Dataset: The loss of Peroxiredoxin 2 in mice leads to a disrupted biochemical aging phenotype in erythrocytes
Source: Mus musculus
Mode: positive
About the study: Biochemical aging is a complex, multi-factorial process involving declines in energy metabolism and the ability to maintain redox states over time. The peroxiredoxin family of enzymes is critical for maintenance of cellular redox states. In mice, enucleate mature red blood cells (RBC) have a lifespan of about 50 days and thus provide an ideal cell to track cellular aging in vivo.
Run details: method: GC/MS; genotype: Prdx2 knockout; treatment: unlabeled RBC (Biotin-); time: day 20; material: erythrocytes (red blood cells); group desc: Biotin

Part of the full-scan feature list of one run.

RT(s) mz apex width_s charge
331 104.2 7.0e4 1 -
331 103.1 6.7e4 2 -
332 102.0 3.2e5 1 -
333 392.1 1.7e5 1 1
333 393.0 7.9e4 2 -
333 252.0 1.2e5 1 1
333 205.1 2.8e5 1 -
333 100.1 2.6e5 1 -
333 220.1 2.4e5 1 -
333 336.2 2.3e5 1 1
333 191.1 1.9e5 1 -
333 168.0 1.9e5 1 1
333 146.2 1.7e5 2 -
333 189.1 1.5e5 1 -
333 190.3 1.2e5 1 -
333 219.3 1.2e5 2 -
333 227.0 1.1e5 1 -
333 131.1 1.0e5 2 -
333 193.2 8.4e4 2 -
333 151.1 7.1e4 2 -
334 72.0 3.0e5 2 -
334 188.2 2.6e5 1 -
334 148.2 2.4e5 2 -
334 224.1 2.0e5 1 -
334 133.0 1.5e5 1 -
334 59.1 1.4e5 1 -
334 206.1 1.4e5 2 -
334 216.2 1.3e5 1 -
334 71.1 8.7e4 2 -
334 158.1 6.5e4 1 -
334 168.7 6.4e4 1 -
334 100.9 6.4e4 1 -
334 172.2 8.8e4 1 -
334 86.1 7.4e4 2 -
336 206.7 1.7e5 2 -
337 198.1 2.0e5 1 1
338 131.0 3.6e5 1 -
338 100.1 2.6e5 1 -
338 191.2 2.1e5 2 -
338 152.2 2.0e5 1 -
338 76.1 1.5e5 2 -
338 158.1 1.3e5 1 -
338 267.1 1.3e5 1 1
338 102.2 1.2e5 2 -
338 242.1 1.2e5 2 -
338 135.0 1.1e5 1 -
338 178.2 9.7e4 1 -
338 189.2 9.6e4 1 -
338 224.1 8.9e4 1 -
338 244.2 8.7e4 1 -
338 132.1 8.6e4 2 -
338 119.0 7.5e4 2 -
338 195.2 7.4e4 2 -
338 262.1 6.6e4 1 -
338 221.1 3.4e5 1 1
338 131.5 2.2e5 2 -
338 266.2 2.1e5 1 -
338 177.0 2.0e5 2 -
338 243.1 2.0e5 1 -
338 145.0 1.9e5 2 -
338 58.1 1.8e5 1 -
338 168.1 1.8e5 1 -
338 71.2 1.7e5 2 -
338 59.1 1.7e5 1 -
338 117.1 1.3e5 1 1
338 169.9 1.1e5 2 -
338 150.2 1.1e5 2 -
338 144.0 1.0e5 1 -
338 65.9 9.8e4 4 -
338 114.9 9.8e4 1 -
338 153.0 9.0e4 1 -
338 190.2 9.0e4 2 -
338 70.1 8.9e4 1 -
338 261.8 7.4e4 2 -
338 180.1 6.7e4 1 -
338 119.3 6.6e4 4 -
338 129.7 6.4e4 1 -
338 283.1 1.1e5 1 -
338 282.1 7.4e4 2 -
338 281.1 2.9e5 2 1
340 120.0 7.9e4 2 -
341 143.3 6.5e4 1 -
341 206.3 1.2e5 3 -
341 146.2 1.2e5 1 -
341 70.2 1.0e5 1 -
341 71.1 8.3e4 1 -
342 72.2 2.4e5 5 -
342 392.2 1.2e5 1 -
342 99.2 9.6e4 1 -
342 281.1 1.5e5 2 -
342 56.1 9.9e4 3 -
342 74.1 1.6e5 3 -
342 71.9 1.1e5 2 -
342 86.1 9.7e4 1 -
343 144.4 1.7e5 2 -
343 147.8 1.0e5 3 -
344 144.0 1.9e5 1 -
344 130.0 2.6e5 1 -
344 202.2 1.4e5 1 -
344 174.1 1.3e5 1 1
344 205.4 6.4e4 3 -
345 149.1 7.7e4 4 -
346 96.1 7.9e4 2 -
346 131.0 7.2e4 1 -
347 209.2 9.6e4 4 -
347 210.2 8.0e4 2 -
347 133.2 1.2e5 1 -
348 255.0 9.8e4 2 -
348 71.7 9.0e4 4 -
348 132.7 7.6e4 4 -
348 193.1 7.4e4 3 -
349 173.5 2.0e5 2 -
349 59.0 7.7e4 1 -
349 253.1 9.2e4 1 -
349 155.9 6.6e4 1 -
350 191.1 1.4e5 2 -
350 280.7 7.7e4 2 -
351 146.4 1.1e5 2 -
352 72.2 1.9e5 4 -
352 133.1 9.9e4 1 -
352 281.3 9.1e4 2 -
353 76.0 8.3e4 3 -
353 131.0 9.4e4 1 -
355 281.1 1.4e5 2 -
356 206.5 1.6e5 1 -
356 96.0 8.6e4 2 -
356 78.1 8.4e4 1 -
356 221.2 6.8e4 1 -
357 132.9 6.4e4 2 -
358 193.0 6.8e4 2 -
359 209.4 7.6e4 1 1
359 173.1 8.8e4 1 -
359 86.1 6.9e4 1 -
360 66.1 1.6e5 2 -
360 146.3 1.5e5 3 -
360 145.8 1.2e5 2 -
360 59.0 9.0e4 2 -
360 74.1 2.0e5 2 -
360 171.0 1.8e5 1 -
360 190.2 1.4e5 1 -
360 188.2 1.3e5 11 -
360 131.0 1.1e5 1 -
360 170.1 7.9e4 1 -
360 99.1 7.1e4 2 -
360 79.0 6.4e4 1 -
360 188.7 2.8e5 3 -
360 130.0 1.3e5 2 -
361 132.9 8.5e4 1 -
361 205.9 7.8e4 2 -
362 96.1 7.4e4 4 -
362 191.1 1.6e5 1 -
362 68.5 1.1e5 1 -
362 162.9 6.9e4 1 -
362 192.1 2.9e5 1 -
362 179.3 7.7e4 1 -
362 178.9 1.4e5 2 -
362 148.2 1.1e5 3 -
362 135.3 1.0e5 1 -
362 105.1 7.7e4 1 -
363 133.0 6.8e4 2 -
363 193.2 8.2e4 3 -
363 205.9 7.4e4 1 -
365 188.0 7.8e4 2 -
365 267.2 7.5e4 2 -
365 96.2 7.1e4 3 -
366 188.3 6.7e4 2 -
367 206.6 2.5e5 1 -
368 72.1 1.4e5 1 -
368 99.6 1.1e5 1 -
369 96.1 7.1e4 2 -
369 201.2 2.0e5 1 -
370 174.3 1.7e5 1 -
371 282.2 3.1e5 1 -
371 99.7 1.1e5 2 -
371 169.5 7.1e4 2 -
371 188.2 3.5e5 1 -
371 114.5 3.1e5 2 -
371 106.9 2.3e5 2 -
371 288.0 1.1e5 1 -
371 255.1 3.6e5 1 -
371 178.1 3.6e5 1 -
371 270.1 3.5e5 1 -
371 290.8 3.4e5 2 -
371 123.0 3.2e5 1 -
371 150.1 3.1e5 1 -
371 280.7 3.1e5 2 -
371 107.1 3.1e5 2 -
371 204.2 2.9e5 1 -
371 197.1 2.9e5 1 1
371 310.3 2.6e5 2 -
371 203.2 2.4e5 2 -
371 279.7 2.3e5 1 -
371 129.1 2.3e5 1 -
371 166.1 2.1e5 1 -
371 113.1 2.1e5 1 -
371 318.1 2.0e5 1 1
371 85.1 2.0e5 1 -
371 69.1 2.0e5 1 -
371 287.1 1.9e5 1 -
371 254.2 1.9e5 1 -
371 176.1 1.9e5 1 -
371 271.1 1.8e5 1 -
371 309.6 1.5e5 2 -
371 307.6 1.3e5 1 -
371 239.1 1.2e5 1 -
371 186.5 1.1e5 1 -
371 202.4 1.1e5 2 -
371 305.1 9.3e4 1 -
371 185.3 8.0e4 2 -
371 125.9 7.9e4 2 -
371 159.0 7.8e4 2 -
371 124.0 7.6e4 1 -
371 266.2 7.0e4 1 -
371 215.1 6.9e4 1 -
371 154.1 6.7e4 1 -
371 265.4 6.5e4 1 -
371 142.4 6.5e4 2 -
371 65.1 3.6e5 1 -
371 55.1 3.3e5 1 -
371 161.0 3.2e5 1 -
371 60.1 3.1e5 1 -
371 122.1 2.9e5 1 -
371 102.0 2.9e5 1 -
371 79.0 2.7e5 1 -
371 114.1 2.5e5 2 -
371 56.1 2.4e5 1 -
371 89.9 2.3e5 1 -
371 280.1 2.3e5 2 -
371 279.1 2.1e5 1 -
371 175.1 2.0e5 1 -
371 106.0 2.0e5 1 -
371 220.0 1.9e5 1 -
371 101.0 1.9e5 1 -
371 63.0 1.7e5 1 -
371 291.4 1.6e5 1 -
371 88.1 1.6e5 1 -
371 256.2 1.5e5 1 -
371 203.7 1.4e5 1 -
371 51.1 1.4e5 1 -
371 143.1 1.4e5 1 -
371 64.3 1.4e5 1 -
371 278.4 1.3e5 1 -
371 252.1 1.2e5 2 -
371 66.2 1.2e5 1 -
371 84.2 1.2e5 2 -
371 53.1 1.1e5 1 -
371 86.1 1.0e5 2 -
371 306.5 9.7e4 1 -
371 202.0 9.5e4 2 -
371 52.3 9.0e4 1 -
371 62.1 8.8e4 1 -
371 83.1 7.4e4 1 -
371 126.9 7.3e4 1 -
372 112.5 8.8e4 2 -
372 96.2 8.5e4 2 -
372 160.0 7.6e4 2 -
372 158.1 3.1e5 1 -
372 96.9 8.4e4 2 -
372 218.2 1.0e5 2 -
372 282.3 7.9e4 1 -
373 160.3 1.4e5 3 -
373 209.3 1.2e5 1 -
373 98.1 8.6e4 1 -
373 127.6 1.5e5 2 -
373 56.1 1.4e5 1 -
373 100.1 2.7e5 2 -
373 128.1 2.5e5 2 -
373 144.2 1.4e5 2 -
373 127.1 9.8e4 2 -
373 142.3 8.1e4 2 -
374 96.0 6.7e4 5 -
375 206.6 1.3e5 4 -
376 66.1 7.3e4 2 -
376 71.3 6.5e4 1 -
377 341.0 6.5e4 2 -
378 146.5 1.6e5 3 -
378 269.0 7.7e4 1 -
379 188.1 1.1e5 1 -
381 66.0 7.9e4 2 -
382 206.4 7.5e4 1 -
382 158.2 8.4e4 1 1
384 316.1 2.0e5 1 1
384 151.0 1.3e5 1 1
384 193.1 8.3e4 2 -
384 266.1 7.5e4 1 -
384 178.2 7.4e4 1 -
385 282.1 6.5e4 2 -
385 190.3 6.5e4 2 -
385 66.2 1.0e5 1 -
385 71.2 9.3e4 1 -
385 170.0 7.0e4 1 1
386 148.1 1.7e5 2 -
386 59.1 1.2e5 1 -
386 70.1 9.2e4 1 -
386 100.1 8.6e4 2 -
386 146.3 1.7e5 2 -
386 149.1 1.2e5 3 -
386 215.6 9.5e4 3 -
386 58.2 7.7e4 4 -
386 77.5 7.1e4 1 -
386 192.2 1.2e5 2 -
387 209.3 9.1e4 2 1
387 431.1 8.7e4 1 1
387 342.1 3.4e5 1 -
387 325.1 3.2e5 1 1
387 112.1 3.0e5 1 -
387 429.1 2.7e5 1 -
387 430.2 1.6e5 1 -
387 69.0 1.5e5 2 -
387 224.2 1.5e5 1 -
387 68.1 8.2e4 2 -
387 87.1 7.2e4 1 -
387 324.2 6.9e4 1 -
387 343.1 2.3e5 2 -
387 56.1 1.8e5 1 -
387 98.1 1.1e5 1 -
387 191.3 8.9e4 1 -
387 267.1 7.1e4 2 -
387 97.2 6.5e4 1 -
388 206.3 1.1e5 2 -
388 95.6 7.9e4 1 -
389 209.1 1.2e5 6 -
389 57.2 8.0e4 2 -
389 96.2 7.7e4 2 -
389 248.1 2.0e5 1 -
389 59.1 1.4e5 1 -
389 100.2 1.1e5 1 -
389 276.1 6.8e4 1 -
389 249.2 6.6e4 1 -
390 86.1 1.2e5 2 -
390 131.1 7.6e4 2 -
390 133.1 1.4e5 2 -
392 282.1 8.8e4 1 -
393 76.5 7.3e4 3 -
393 247.1 6.9e4 1 1
393 55.1 1.3e5 1 -
393 145.2 1.0e5 2 -
393 56.0 6.7e4 1 -
393 59.1 6.4e4 2 -
394 68.8 6.7e4 2 -
394 133.1 9.5e4 2 -
394 205.8 7.9e4 1 -
395 281.2 1.4e5 2 -
395 193.1 6.7e4 2 1
395 72.3 1.8e5 6 -
395 206.4 1.6e5 1 -
396 260.2 7.2e4 1 -
398 466.2 9.2e4 1 1
399 133.1 7.9e4 4 -
399 189.1 6.9e4 1 -
399 95.9 6.6e4 4 -
401 299.1 1.0e5 4 -
401 209.2 9.0e4 2 -
401 68.7 6.7e4 1 -
402 76.0 9.5e4 3 -
403 149.2 9.5e4 1 -
403 206.4 9.0e4 3 -
403 221.0 6.5e4 1 -
403 280.8 1.3e5 4 -
403 96.0 6.8e4 6 -
404 209.0 2.3e5 1 -
404 151.1 1.3e5 1 -
404 225.1 1.1e5 2 -
404 411.2 9.1e4 1 -
404 412.2 8.9e4 2 -
404 205.0 7.2e4 3 -
405 295.1 2.9e5 2 -
405 70.1 2.1e5 1 -
405 191.0 1.8e5 3 -
405 281.2 1.6e5 3 -
405 221.1 1.4e5 1 1
405 192.1 1.3e5 1 -
405 193.1 1.1e5 2 -
405 296.2 1.1e5 1 -
405 168.0 1.1e5 3 -
405 229.1 1.0e5 1 -
405 410.3 1.0e5 1 -
405 210.1 9.4e4 3 -
405 300.3 8.7e4 2 -
405 100.1 8.4e4 1 -
405 168.7 7.8e4 2 -
405 249.2 7.5e4 1 -
405 298.3 6.8e4 1 -
405 322.1 6.7e4 3 -
405 204.3 6.5e4 2 -
405 144.0 2.4e5 1 -
405 205.8 1.7e5 2 -
405 280.2 8.6e4 2 -
405 56.1 7.4e4 3 -
405 211.3 6.5e4 2 -
406 206.5 3.3e5 1 -
406 77.1 2.4e5 6 -
406 146.6 2.0e5 2 -
406 74.1 2.7e5 3 -
406 299.2 2.4e5 1 -
406 279.1 1.7e5 3 -
406 192.2 1.6e5 2 -
406 69.0 9.6e4 5 -
406 59.1 8.9e4 4 -
406 120.0 6.9e4 3 -
